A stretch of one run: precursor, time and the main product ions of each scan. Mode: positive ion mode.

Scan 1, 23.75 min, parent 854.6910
strong (>30%): 183.9967
medium (5-30%): 184.9836 795.6428
weak (<5%): 794.6207

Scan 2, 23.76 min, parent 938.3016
strong (>30%): 237.0790
medium (5-30%): 238.0798 239.0755
weak (<5%): 163.0602 207.0683 221.0841 223.0636 311.0974

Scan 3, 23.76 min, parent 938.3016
strong (>30%): 236.9641 238.0193
medium (5-30%): 238.9864 311.0902 312.9750 341.0755 357.0228 370.9643 447.0297 625.3696 853.5673 877.6273 878.5266 879.5719
weak (<5%): 222.9589 312.1028 385.0331 429.1533

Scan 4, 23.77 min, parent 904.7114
strong (>30%): 184.0199
medium (5-30%): 618.5598 844.5856 845.6202 868.6193 886.7217
weak (<5%): 721.6733 843.5280

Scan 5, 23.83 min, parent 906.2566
strong (>30%): 149.0448 184.0733 221.0842 281.0511 341.0175 355.0696 359.0283 429.0885
medium (5-30%): 147.0657 207.0322 225.0428 239.0950 266.9988 285.0095 299.0614 344.9766 400.9843 415.0364

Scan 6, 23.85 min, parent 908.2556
strong (>30%): 149.0448 221.0842 225.0427 281.0510 299.0614 341.0175 342.0179 343.0154 355.0696 356.0703 357.0674 359.0283
medium (5-30%): 147.0655 207.0323 285.0096 361.0257 429.0883 431.0863

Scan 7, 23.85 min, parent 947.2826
strong (>30%): 184.0727 889.6201
medium (5-30%): 118.9048 161.8535 162.0879 204.2247 214.9300 283.3549 431.0489 448.2061 488.9631 492.8299 581.7123 649.1818 713.6171 796.6285

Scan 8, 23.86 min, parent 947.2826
strong (>30%): 864.6434 888.5126 889.6436 897.6375 911.6395 928.4900 929.6372
medium (5-30%): 574.4258 661.5334 806.1145 809.7232 810.8722 822.6182 838.7786 852.3856 886.6833 908.7021 910.7256

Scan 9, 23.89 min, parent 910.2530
strong (>30%): 149.0446 221.0840 222.0846 223.0803 225.0426 281.0506 282.0515 283.0477 341.0170 342.0175 343.0147 355.0694 356.0701 357.0670 358.0674 359.0312 361.0258 431.0869

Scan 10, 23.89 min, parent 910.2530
strong (>30%): 355.0891 357.0690 429.0632 430.0915 431.0577 432.0779 433.0642
medium (5-30%): 267.0025 281.1201 283.0651 341.0294 342.0498 343.0437 344.0720 345.0769 356.0956 358.0497 359.0544

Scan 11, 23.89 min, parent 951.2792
strong (>30%): 431.0353 548.5854 571.4066 728.9399 865.6644 866.5540 891.5024 892.5958 893.7247 932.5763 936.6889
medium (5-30%): 311.2321 430.0997 635.6425 733.7745 861.4094 921.3052 933.6505

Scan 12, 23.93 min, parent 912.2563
strong (>30%): 149.0447 151.0413 221.0841 222.0845 223.0806 225.0428 281.0509 283.0482 341.0170 342.0175 343.0147 344.0154 345.0124 356.0697 357.0674 358.0680 359.0634 361.0268

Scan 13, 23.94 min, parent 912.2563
strong (>30%): 343.0055 357.0233 358.0317 359.0220 430.0472 431.0562 432.0699 433.0168 434.0417
medium (5-30%): 283.1127 342.0520 343.9982 344.9829 355.1142 356.0297 360.1021 429.0707 435.0659

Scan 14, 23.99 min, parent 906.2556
strong (>30%): 149.0446 184.0731 221.0840 225.0425 281.0508 341.0172 355.0693 359.0281 429.0883
medium (5-30%): 147.0655 185.0774 207.0321 239.0946 266.9988 285.0093 299.0612 400.9844 415.0356

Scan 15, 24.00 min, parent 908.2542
strong (>30%): 149.0444 221.0838 225.0424 281.0505 299.0607 341.0171 342.0175 343.0151 355.0691 356.0695 357.0664 359.0272
medium (5-30%): 147.0650 207.0318 222.0845 285.0090 361.0251 429.0875

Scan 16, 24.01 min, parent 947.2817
strong (>30%): 815.6836
medium (5-30%): 285.2365 599.5933 630.9006 816.3899 856.6847 864.6766 877.6392 911.4435 914.6313 928.6758
weak (<5%): 606.1664 889.7542 930.6322

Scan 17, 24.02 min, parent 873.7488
strong (>30%): 184.0515 600.3778 690.3693 779.7490 814.6281 815.6157 837.6603 854.9758 855.8127 856.7165
medium (5-30%): 534.2325 595.3356 599.5638 615.4675 772.7237 778.5978 844.2134 845.1636

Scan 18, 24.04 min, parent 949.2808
strong (>30%): 237.1638 710.4013 765.6774 816.8018 817.6686 888.7137 897.6820 898.6094 913.9230 918.9002 920.1249 921.8489 939.7775
medium (5-30%): 329.1758 603.6539 615.6710 652.5592 934.7841

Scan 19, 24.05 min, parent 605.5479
strong (>30%): 265.2828 605.5451
medium (5-30%): 135.0183 149.1088 151.1461 247.2248 267.2656 321.3102 341.3222 531.5524 586.5845 587.5756
weak (<5%): 137.1113 153.1651 163.1090 249.2299 323.3200 549.5280

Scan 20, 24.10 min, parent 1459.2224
strong (>30%): 1234.8911 1248.9025 1323.0193 1336.9401 1411.0084 1424.9351 1426.8665
medium (5-30%): 549.1154 771.5863 832.2058 865.0352 938.0708 1146.6909 1161.0057 1247.9030 1263.0828 1322.0171 1442.5497

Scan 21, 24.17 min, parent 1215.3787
strong (>30%): 861.7352 1130.3439 1179.8555
medium (5-30%): 787.9252 834.6921 837.5124 959.9991 1039.0388 1053.8470 1074.8859 1127.0466 1152.2162 1155.8363 1165.1233 1169.9456 1196.7954 1197.8821

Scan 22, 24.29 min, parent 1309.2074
strong (>30%): 1188.9170 1276.8427
medium (5-30%): 1100.8418 1188.1124 1292.8776
weak (<5%): 1114.9611 1202.9674 1277.9070

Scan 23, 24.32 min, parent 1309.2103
strong (>30%): 1187.9530 1275.9351
medium (5-30%): 1099.8826 1113.9413 1187.0190 1291.9097
weak (<5%): 1025.8955 1098.9297 1112.8761 1201.9237

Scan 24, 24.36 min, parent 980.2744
strong (>30%): 149.0446 221.0837 225.0422 281.0507 299.0606 341.0168 355.0688 359.0280 415.0360
medium (5-30%): 147.0654 207.0316 239.0946 266.9984 285.0089 326.9652 344.9756 400.9832 429.0891

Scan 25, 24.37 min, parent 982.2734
strong (>30%): 147.0654 149.0446 221.0841 225.0426 281.0508 282.0512 299.0612 341.0173 342.0178 343.0155 355.0693 357.0673 359.0281
medium (5-30%): 207.0321 283.0481 285.0095 356.0703 415.0363

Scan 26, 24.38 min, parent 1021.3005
strong (>30%): 613.8909 708.2709 725.7251 851.7089 903.7575 936.7163 961.6172 962.7393 963.6968 974.0252 983.6061
medium (5-30%): 561.4445 618.8295 678.8080 876.5837 902.5368 985.5850 1003.7528

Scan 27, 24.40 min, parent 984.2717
strong (>30%): 147.0652 149.0443 221.0837 222.0841 223.0802 225.0419 281.0503 282.0507 283.0478 299.0605 341.0162 342.0174 343.0144 355.0687 356.0709 357.0670 361.0238 417.0320

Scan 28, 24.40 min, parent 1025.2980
strong (>30%): 465.3879 681.2941 682.2476 714.6085 715.6202 851.7631 950.5135 967.4972 987.7892 996.6832
medium (5-30%): 291.1623 417.2632 460.2289 829.6143 909.3425 909.9431 998.6595 1007.5883

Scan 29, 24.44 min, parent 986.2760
strong (>30%): 281.0192 282.0191 283.0240 284.0375 285.0551 343.0005 357.0131 358.0279 430.0611 431.0479 432.0319 433.0353 505.0779 506.0799 507.0629
medium (5-30%): 343.9877 359.0245 508.0228

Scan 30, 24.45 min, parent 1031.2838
strong (>30%): 402.2436 837.6011 970.6108 973.6827 1012.7052
medium (5-30%): 357.0757 430.2310 541.4617 652.6028 750.5306 851.7208 946.5333 984.5175 985.8926 995.5484 1000.8731 1013.4951 1014.5281

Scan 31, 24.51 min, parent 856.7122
strong (>30%): 183.9869
medium (5-30%): 796.6075
weak (<5%): 797.5364

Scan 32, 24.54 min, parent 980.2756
strong (>30%): 149.0446 221.0841 225.0425 281.0507 299.0612 341.0172 355.0693 359.0287 415.0358
medium (5-30%): 147.0654 207.0320 239.0945 266.9984 285.0098 326.9656 344.9740 400.9838 429.0883

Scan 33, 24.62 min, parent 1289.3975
strong (>30%): 780.6850 1134.6355 1156.6707 1171.4254 1203.8041 1234.3860 1236.9282 1238.8071 1250.6516 1253.9166 1270.7241 1271.7349
medium (5-30%): 996.8505 998.9543 1103.7450 1150.2010 1191.8531 1199.6469

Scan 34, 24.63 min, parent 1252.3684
strong (>30%): 1203.2013
medium (5-30%): 1202.3512
weak (<5%): 980.7124 981.3487 1200.9695 1219.2048

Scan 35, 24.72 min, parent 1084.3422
strong (>30%): 236.9542 238.0544
medium (5-30%): 281.0826 311.0013 312.0869 341.0160 354.9713 356.0925 371.0067 385.1041 428.9791 445.0384 533.0853 607.1123 682.1357 829.5015 1053.1700
weak (<5%): 534.1100

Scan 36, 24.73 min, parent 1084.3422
strong (>30%): 236.9651
medium (5-30%): 281.0067 311.0563 341.0434 355.0224 370.9426 429.0613 445.0817 458.9963 533.0151 607.0967 681.0795 829.0997
weak (<5%): 284.8847 385.0144 503.0775 755.1646 1066.0028

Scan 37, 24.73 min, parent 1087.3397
strong (>30%): 237.0790 238.0796
medium (5-30%): 207.0689 239.0753
weak (<5%): 223.0635 311.0967

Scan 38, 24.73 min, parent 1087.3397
strong (>30%): 237.0556 238.0712
medium (5-30%): 239.0840 240.1785 281.1819 311.1665 355.0810 356.0721 357.1425 445.2394 446.1655 608.1251 609.2641 610.1624 758.3107 832.2665 906.2125 1027.9139

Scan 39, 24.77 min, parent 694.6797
strong (>30%): 676.5321
medium (5-30%): 309.2451 311.1905 395.2315 618.6371 636.4946 658.6601 659.5345 663.4769 677.4089
weak (<5%): 256.2586 634.4081

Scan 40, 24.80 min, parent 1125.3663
strong (>30%): 865.6957 1041.3589 1059.6464 1066.9601 1075.9813 1108.1128 1108.8499
medium (5-30%): 478.3695 518.5743 785.4662 837.2979 990.1918 1065.8097 1067.6545 1068.6489 1074.8562 1076.7244 1090.3191

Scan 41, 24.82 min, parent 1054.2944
strong (>30%): 147.0655 149.0447 221.0841 225.0427 281.0509 282.0515 285.0094 299.0613 341.0175 342.0182 355.0694 356.0703 359.0281
medium (5-30%): 207.0321 222.0848 239.0950 266.9984 415.0363

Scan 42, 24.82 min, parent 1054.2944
strong (>30%): 149.0447 221.0841 225.0425 281.0509 299.0612 341.0170 355.0695 359.0279 415.0361
medium (5-30%): 147.0654 207.0325 239.0948 266.9991 285.0097 326.9647 344.9771 400.9836 429.0880

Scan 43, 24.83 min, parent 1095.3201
strong (>30%): 366.1772 517.3441 784.3876 786.6960 788.4370 813.6278 855.4027 1033.4746 1037.5966 1038.4973 1050.5668 1061.6970 1064.0874 1075.7505 1077.6278 1078.6627
medium (5-30%): 465.2864 1036.7949

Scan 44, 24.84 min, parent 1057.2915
strong (>30%): 147.0654 149.0445 221.0841 222.0849 225.0427 281.0511 282.0517 283.0486 299.0613 341.0172 342.0179 355.0692 356.0700 357.0672
medium (5-30%): 285.0094 343.0154 359.0268 415.0342

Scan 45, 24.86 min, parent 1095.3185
strong (>30%): 465.7252 761.2286 785.4324 787.5931 813.6020 825.7007 979.8842 1051.7014 1074.9229 1077.6763 1078.7111
medium (5-30%): 492.0754 739.8470 867.6563 972.2418 1015.9179 1035.6664 1048.5804

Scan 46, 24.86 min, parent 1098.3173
strong (>30%): 721.9206 1037.8201 1038.5999 1039.8837 1061.0840 1062.5403 1070.3065
medium (5-30%): 466.5126 751.9427 815.4618 843.2935 999.8293 1044.8235 1077.8744 1079.8777

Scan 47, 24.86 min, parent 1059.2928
strong (>30%): 147.0655 149.0447 221.0842 222.0846 223.0805 225.0427 281.0510 282.0516 283.0482 299.0612 341.0171 342.0180 343.0154 355.0695 356.0702 357.0674 358.0678 361.0253

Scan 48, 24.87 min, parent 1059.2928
strong (>30%): 281.0101 281.9954 282.9841 355.0029 356.0029 356.9989 358.0040 431.0310 432.0361 505.0507 506.0406
medium (5-30%): 266.9580 284.0023 342.9583 359.0199 428.9783 430.0339 507.0420

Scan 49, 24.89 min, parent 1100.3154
strong (>30%): 281.1187 341.0811 355.2263 673.3490 818.4359 828.9929 1040.6827 1051.1783 1074.9349 1082.4259 1084.9534
medium (5-30%): 345.9565 930.7069 984.7311 1041.9055 1049.8014 1076.7234 1081.3027

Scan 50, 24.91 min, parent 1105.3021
strong (>30%): 761.4648
medium (5-30%): 417.0424 506.0089 673.3637 760.7590 824.1562 866.4269 964.8334 989.6121 1028.8173 1045.8090 1046.4836 1057.2513 1074.8533 1075.7131 1076.7129 1077.8734 1087.8007

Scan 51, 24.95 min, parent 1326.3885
strong (>30%): 237.0793 238.0800
medium (5-30%): 207.0680 223.0625 239.0759
weak (<5%): 149.0430 163.0607 221.0859 240.0773

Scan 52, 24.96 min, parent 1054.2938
strong (>30%): 149.0448 221.0841 225.0425 281.0510 282.0507 299.0618 341.0179 355.0691 356.0701 359.0297
medium (5-30%): 147.0657 207.0326 222.0852 239.0952 266.9988 285.0091 342.0183 415.0352

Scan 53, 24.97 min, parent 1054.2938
strong (>30%): 149.0446 221.0841 225.0426 281.0508 299.0612 341.0173 355.0694 359.0283 415.0363
medium (5-30%): 147.0655 207.0321 239.0948 266.9985 285.0096 326.9660 344.9760 400.9839 429.0885

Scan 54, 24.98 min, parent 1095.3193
strong (>30%): 817.6268 1061.7897 1079.7269
medium (5-30%): 502.2724 671.4388 787.8185 789.5495 828.7377 868.7291 949.4979 961.5526 964.4690 981.8073 1038.7847 1051.6335 1052.9249 1076.8920 1078.8099

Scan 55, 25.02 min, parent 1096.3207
strong (>30%): 786.3896 788.6082 925.7666 978.7838 1046.7058 1059.4467 1075.6477 1078.8319
medium (5-30%): 429.1727 637.5911 814.8802 1011.5146 1037.0123 1038.7802 1050.6047 1058.1260 1074.8668 1077.8086

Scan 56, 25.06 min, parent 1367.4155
strong (>30%): 1102.7052 1176.7809 1307.0632 1309.1232 1314.6267 1348.8969
medium (5-30%): 428.9810 527.3653 629.3296 947.8339 1173.7573 1303.0369 1365.8801

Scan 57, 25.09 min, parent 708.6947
strong (>30%): 632.4910 650.5247
medium (5-30%): 341.1956 411.2259 435.3490 549.4082 671.9825 690.5237 691.4808
weak (<5%): 353.3224 370.3903 416.3615 454.3217 523.4028 633.2180 663.5740 673.6852 689.3354

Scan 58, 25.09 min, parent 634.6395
strong (>30%): 264.2685 265.2718
medium (5-30%): 252.2684 253.2720 266.2759 282.2789 283.2823 284.2855 368.3886 616.6366 634.6435
weak (<5%): 254.2754 369.3918

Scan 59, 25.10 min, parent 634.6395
strong (>30%): 264.2946 265.2944 616.6246
medium (5-30%): 266.2586 283.2795 604.6103 615.6573
weak (<5%): 282.3009 284.2889 369.3873 603.6367

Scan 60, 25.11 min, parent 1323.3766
strong (>30%): 673.5775 674.5857 1275.0754
medium (5-30%): 672.6215
weak (<5%): 979.0125 1052.3179 1053.2063

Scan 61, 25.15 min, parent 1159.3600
strong (>30%): 237.0025 237.9155 266.9143 355.0618 356.0300 371.0523 905.3317 1142.2701
medium (5-30%): 239.0501 280.9941 311.0645 341.0259 357.0396 372.1815 503.0521 534.0792 682.1861 683.2775

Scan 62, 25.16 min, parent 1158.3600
strong (>30%): 237.0419 311.1029 354.8353 371.0343 459.1832 1139.6852
medium (5-30%): 281.1432 340.9877 429.1349 503.0412 533.0686 726.4788 727.4116 755.1680 977.0728 1025.8757 1073.7390 1140.7148

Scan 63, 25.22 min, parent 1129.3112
strong (>30%): 147.0655 149.0446 221.0840 225.0426 281.0508 299.0610 341.0171 355.0694 359.0280
medium (5-30%): 207.0323 222.0849 266.9985 282.0518 285.0096 342.0178 343.0150 356.0699 357.0674

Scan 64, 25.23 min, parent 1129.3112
strong (>30%): 147.0653 149.0446 221.0840 225.0425 281.0507 285.0091 299.0611 341.0172 342.0177 355.0692 356.0701 359.0280
medium (5-30%): 207.0320 222.0843 239.0948 266.9984 282.0508 415.0358

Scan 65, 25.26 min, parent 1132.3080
strong (>30%): 149.0446 221.0840 222.0845 225.0426 281.0508 282.0511 283.0479 299.0611 341.0168 343.0148 355.0692 356.0704 357.0668
medium (5-30%): 147.0655 207.0316 223.0813 342.0177 359.0293

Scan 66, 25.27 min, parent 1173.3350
strong (>30%): 919.5787 920.6643 1030.3229 1171.6747
medium (5-30%): 429.2509 888.3018 1006.6732 1010.6596 1113.7776

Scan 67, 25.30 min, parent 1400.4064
strong (>30%): 237.0792
medium (5-30%): 163.0598 207.0674 223.0617 238.0798 239.0758 311.0979
weak (<5%): 90.0140 149.0442 224.0625 438.8457 994.1700 1037.8656

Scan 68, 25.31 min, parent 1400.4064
strong (>30%): 1351.2144
medium (5-30%): 1349.9830
weak (<5%): 1128.5908 1129.3362

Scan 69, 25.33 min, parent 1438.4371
strong (>30%): 951.9591 1261.8677 1349.0002 1373.3431 1378.6699 1380.0853 1380.9762 1393.4580 1396.4730

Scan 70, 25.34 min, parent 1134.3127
strong (>30%): 283.0285 342.9869 355.0425 356.0584 357.0722 358.0371 359.0463 428.9830 430.0632 431.0386 432.0621 433.0471
medium (5-30%): 281.1064 341.0320 342.0785 434.0559 505.0801 506.0720

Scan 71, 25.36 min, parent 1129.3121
strong (>30%): 149.0447 221.0840 225.0428 281.0509 299.0612 341.0167 355.0686
medium (5-30%): 147.0651 207.0314 222.0851 239.0938 267.0003 285.0089 342.0181 343.0166 356.0702 357.0677 359.0268

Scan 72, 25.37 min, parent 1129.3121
strong (>30%): 147.0652 149.0444 207.0325 221.0841 225.0429 281.0507 299.0616 341.0171 355.0693 356.0700 359.0278
medium (5-30%): 222.0845 239.0942 266.9987 282.0508 285.0096 342.0171 400.9854

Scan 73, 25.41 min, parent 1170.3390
strong (>30%): 807.5322 879.3336 1013.8363 1112.8495 1113.4659 1117.8831 1136.7958 1155.7544
medium (5-30%): 697.2916 825.2894 919.6944 1039.8447 1085.9263 1153.5094

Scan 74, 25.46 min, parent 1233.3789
strong (>30%): 237.0789
medium (5-30%): 207.0701 238.0806 239.0757
weak (<5%): 163.0587 206.1773 221.0841 223.0628 232.8638 311.1007 507.8754 571.9626 629.4479 853.1611 927.3850 1149.9037 1168.5747 1199.7455

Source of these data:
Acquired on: LTQ Velos ETD
Method: LC-MS/MS lipidomics positive mode
Run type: pooled QC
Study: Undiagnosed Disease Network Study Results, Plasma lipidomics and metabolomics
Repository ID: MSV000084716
